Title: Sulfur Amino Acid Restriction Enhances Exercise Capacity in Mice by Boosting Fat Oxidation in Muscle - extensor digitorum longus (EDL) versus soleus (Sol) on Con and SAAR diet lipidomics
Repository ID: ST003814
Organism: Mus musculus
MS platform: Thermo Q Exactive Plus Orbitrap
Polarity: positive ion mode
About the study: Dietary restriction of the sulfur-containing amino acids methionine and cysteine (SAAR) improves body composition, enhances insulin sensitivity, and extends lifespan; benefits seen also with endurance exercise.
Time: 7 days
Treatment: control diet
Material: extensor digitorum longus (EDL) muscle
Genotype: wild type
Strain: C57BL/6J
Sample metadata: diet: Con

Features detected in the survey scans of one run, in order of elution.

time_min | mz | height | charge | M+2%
10.00 | 763.703 | 7.0e5 | 1 | -
10.00 | 347.196 | 5.9e5 | - | -
10.00 | 357.300 | 5.8e5 | 1 | -
10.00 | 840.776 | 5.7e5 | 1 | -
10.00 | 770.734 | 4.5e5 | 1 | -
10.00 | 284.294 | 3.9e5 | - | -
10.00 | 751.573 | 3.4e5 | 2 | -
10.00 | 742.567 | 3.2e5 | - | -
10.00 | 645.628 | 3.0e5 | - | -
10.03 | 777.719 | 1.2e6 | 1 | -
10.03 | 625.587 | 1.0e6 | 1 | -
10.03 | 349.310 | 7.4e5 | 1 | -
10.03 | 854.554 | 6.0e5 | 1 | -
10.03 | 345.279 | 3.3e5 | - | -
10.03 | 647.570 | 3.1e5 | - | -
10.05 | 283.205 | 9.2e5 | 1 | -
10.05 | 732.661 | 7.5e5 | - | -
10.05 | 804.746 | 6.4e5 | - | -
10.05 | 791.733 | 4.6e5 | - | -
10.05 | 297.221 | 4.2e5 | - | -
10.05 | 992.746 | 4.1e5 | - | -
10.05 | 811.703 | 3.9e5 | - | -
10.05 | 422.384 | 3.7e5 | - | -
10.05 | 486.452 | 3.5e5 | - | -
10.07 | 783.672 | 2.1e6 | 1 | 16
10.07 | 797.688 | 1.7e6 | 1 | 16
10.07 | 384.326 | 1.4e6 | 1 | -
10.07 | 319.263 | 1.3e6 | 1 | -
10.07 | 718.645 | 1.3e6 | 1 | 14
10.07 | 406.310 | 9.9e5 | - | -
10.07 | 568.478 | 5.6e5 | 1 | -
10.07 | 702.211 | 4.7e5 | 1 | -
10.07 | 832.713 | 3.9e5 | 1 | -
10.07 | 505.389 | 3.2e5 | - | -
10.09 | 683.609 | 2.5e6 | 1 | 16
10.09 | 739.575 | 1.3e6 | 1 | -
10.09 | 701.022 | 3.7e5 | 1 | -
10.09 | 379.393 | 3.5e5 | - | -
10.09 | 337.213 | 2.8e5 | - | -
10.12 | 790.703 | 2.3e6 | 1 | 14
10.12 | 760.692 | 1.0e6 | 1 | -
10.12 | 846.729 | 9.6e5 | 1 | 17
10.12 | 860.745 | 8.4e5 | 1 | -
10.12 | 698.543 | 3.9e5 | - | -
10.12 | 834.730 | 3.7e5 | 1 | -
10.12 | 610.489 | 3.1e5 | - | -
10.12 | 479.400 | 2.9e5 | - | -
10.12 | 424.238 | 2.8e5 | - | -
10.14 | 760.675 | 2.3e6 | 1 | -
10.14 | 790.730 | 1.6e6 | - | -
10.14 | 790.509 | 4.9e5 | 1 | -
10.14 | 379.201 | 4.1e5 | - | -
10.14 | 705.630 | 3.7e5 | - | -
10.14 | 733.664 | 3.3e5 | - | -
10.14 | 407.314 | 3.2e5 | - | -
10.14 | 493.415 | 2.9e5 | - | -
10.14 | 816.718 | 2.6e5 | - | -
10.16 | 552.402 | 2.2e6 | 1 | -
10.16 | 310.155 | 1.5e6 | 1 | -
10.16 | 463.414 | 8.3e5 | 1 | -
10.16 | 948.719 | 7.8e5 | 1 | 22
10.16 | 491.400 | 7.7e5 | 1 | -
10.16 | 477.384 | 7.1e5 | 1 | -
10.16 | 503.400 | 5.0e5 | 1 | -
10.16 | 874.760 | 2.8e5 | 1 | -
10.16 | 375.362 | 2.5e5 | - | -
10.19 | 408.308 | 1.0e6 | 1 | -
10.19 | 361.310 | 1.0e6 | 1 | -
10.19 | 310.310 | 8.0e5 | 1 | -
10.19 | 804.489 | 7.4e5 | 1 | -
10.19 | 327.289 | 5.1e5 | - | -
10.19 | 492.477 | 3.5e5 | - | -
10.19 | 480.477 | 2.6e5 | - | -
10.19 | 574.384 | 2.6e5 | - | -
10.21 | 325.310 | 1.9e6 | 1 | -
10.21 | 485.431 | 1.3e6 | 1 | -
10.21 | 367.357 | 9.2e5 | 1 | -
10.21 | 459.415 | 5.4e5 | - | -
10.21 | 431.384 | 4.7e5 | - | -
10.21 | 473.431 | 3.2e5 | - | -
10.21 | 466.462 | 2.9e5 | - | -
10.23 | 365.302 | 1.4e6 | 1 | -
10.23 | 654.515 | 4.7e5 | 1 | -
10.23 | 524.453 | 4.6e5 | - | -
10.26 | 904.693 | 7.2e5 | 1 | -
10.26 | 442.425 | 3.5e5 | - | -
10.28 | 546.371 | 2.4e6 | 1 | 6
10.28 | 532.355 | 1.8e6 | 1 | -
10.28 | 417.370 | 1.8e6 | 1 | -
10.28 | 560.386 | 1.2e6 | 1 | -
10.28 | 440.446 | 9.8e5 | 1 | -
10.28 | 576.382 | 7.3e5 | 1 | -
10.28 | 788.544 | 6.8e5 | 1 | -
10.28 | 482.493 | 6.8e5 | 1 | -
10.28 | 558.371 | 6.3e5 | 1 | -
10.28 | 361.331 | 4.2e5 | - | -
10.28 | 679.635 | 3.0e5 | 1 | -
10.30 | 332.295 | 2.5e6 | 1 | -
10.30 | 494.493 | 1.9e6 | 1 | -
10.30 | 468.477 | 1.2e6 | 1 | -
10.30 | 447.381 | 1.1e6 | 1 | -
10.30 | 270.279 | 9.5e5 | - | -
10.30 | 407.388 | 7.2e5 | 1 | -
10.33 | 524.504 | 5.6e5 | 1 | -
10.33 | 510.488 | 5.1e5 | 1 | -
10.33 | 425.399 | 4.7e5 | - | -
10.33 | 847.553 | 4.2e5 | - | -
10.33 | 350.303 | 3.5e5 | - | -
10.35 | 482.457 | 2.0e6 | 1 | -
10.35 | 860.667 | 8.5e5 | 1 | -
10.35 | 564.535 | 7.8e5 | 1 | -
10.35 | 359.294 | 4.5e5 | - | -
10.35 | 495.441 | 3.5e5 | - | -
10.35 | 561.499 | 2.8e5 | - | -
10.35 | 411.289 | 2.8e5 | - | -
10.37 | 364.214 | 1.8e6 | - | -
10.37 | 552.535 | 1.7e6 | 1 | -
10.37 | 538.520 | 1.5e6 | 1 | -
10.37 | 699.604 | 1.4e6 | 1 | -
10.37 | 505.416 | 8.4e5 | 1 | -
10.37 | 566.551 | 6.4e5 | 1 | -
10.37 | 610.489 | 6.0e5 | 1 | -
10.37 | 898.581 | 3.6e5 | 1 | -
10.37 | 487.412 | 3.4e5 | - | -
10.37 | 798.709 | 3.3e5 | 1 | -
10.40 | 418.310 | 2.3e6 | 1 | -
10.40 | 382.310 | 7.7e5 | 1 | -
10.40 | 836.544 | 4.4e5 | 1 | -
10.40 | 411.420 | 3.5e5 | - | -
10.40 | 517.415 | 3.4e5 | 1 | -
10.40 | 291.195 | 3.2e5 | - | -
10.40 | 594.546 | 3.2e5 | 1 | -
10.42 | 346.274 | 8.0e5 | - | -
10.42 | 764.544 | 4.9e5 | 1 | -
10.42 | 480.426 | 4.5e5 | - | -
10.42 | 370.331 | 4.2e5 | - | -
10.42 | 411.310 | 4.0e5 | - | -
10.42 | 352.321 | 3.0e5 | - | -
10.44 | 428.337 | 8.8e5 | 1 | -
10.44 | 676.304 | 4.9e5 | - | -
10.44 | 351.229 | 4.2e5 | - | -
10.44 | 994.590 | 4.0e5 | 1 | -
10.44 | 622.577 | 3.7e5 | 1 | -
10.44 | 403.342 | 2.9e5 | - | -
10.44 | 460.415 | 2.5e5 | - | -
10.47 | 816.641 | 1.0e6 | 1 | 13
10.47 | 557.339 | 6.2e5 | 1 | -
10.47 | 300.290 | 3.7e5 | - | -
10.47 | 317.305 | 3.3e5 | - | -
10.47 | 715.635 | 3.3e5 | 1 | -
10.47 | 331.263 | 2.8e5 | - | -
10.47 | 433.293 | 2.8e5 | - | -
10.47 | 838.524 | 2.7e5 | - | -
10.49 | 265.252 | 2.5e6 | 1 | -
10.49 | 305.245 | 1.3e6 | - | -
10.49 | 339.287 | 2.8e5 | - | -
10.51 | 674.288 | 1.3e6 | 1 | -
10.51 | 856.534 | 7.9e5 | 1 | -
10.51 | 261.221 | 3.1e5 | - | -
10.51 | 798.529 | 2.5e5 | 1 | -
10.54 | 285.221 | 2.0e6 | 1 | -
10.54 | 566.463 | 5.0e5 | 1 | -
10.56 | 373.310 | 1.7e6 | 1 | -
10.56 | 485.432 | 1.7e6 | 1 | -
10.56 | 772.615 | 1.2e6 | 1 | -
10.56 | 431.384 | 7.9e5 | - | -
10.56 | 346.295 | 7.6e5 | - | -
10.56 | 408.308 | 7.4e5 | - | -
10.56 | 459.416 | 6.4e5 | - | -
10.56 | 351.250 | 5.0e5 | - | -
10.56 | 473.431 | 4.2e5 | - | -
10.56 | 762.515 | 2.7e5 | - | -
10.59 | 383.243 | 1.5e6 | 1 | -
10.59 | 365.232 | 1.2e6 | - | -
10.59 | 407.279 | 1.2e6 | 1 | -
10.59 | 709.682 | 9.6e5 | 1 | 13
10.59 | 306.277 | 3.8e5 | - | -
10.59 | 448.415 | 3.6e5 | 1 | -
10.59 | 409.404 | 3.4e5 | - | -
10.59 | 421.404 | 2.8e5 | - | -
10.61 | 405.225 | 1.1e6 | 1 | -
10.61 | 779.471 | 1.0e6 | 1 | -
10.61 | 820.521 | 8.8e5 | 1 | 21
10.61 | 540.499 | 7.9e5 | 1 | -
10.61 | 688.500 | 4.0e5 | 1 | -
10.61 | 424.238 | 3.6e5 | - | -
10.61 | 610.541 | 2.9e5 | - | -
10.61 | 462.430 | 2.9e5 | 1 | -
10.61 | 862.561 | 2.6e5 | - | -
10.63 | 692.299 | 7.7e5 | 1 | -
10.63 | 341.160 | 5.9e5 | - | -
10.63 | 259.169 | 4.4e5 | - | -
10.63 | 523.473 | 4.1e5 | 1 | -
10.63 | 327.229 | 3.7e5 | - | -
10.63 | 397.368 | 2.8e5 | - | -
10.63 | 334.310 | 2.8e5 | - | -
10.66 | 828.756 | 9.2e5 | 1 | 14
10.66 | 396.326 | 6.0e5 | - | -
10.66 | 816.755 | 4.3e5 | 1 | -
10.68 | 473.282 | 2.3e6 | 1 | -
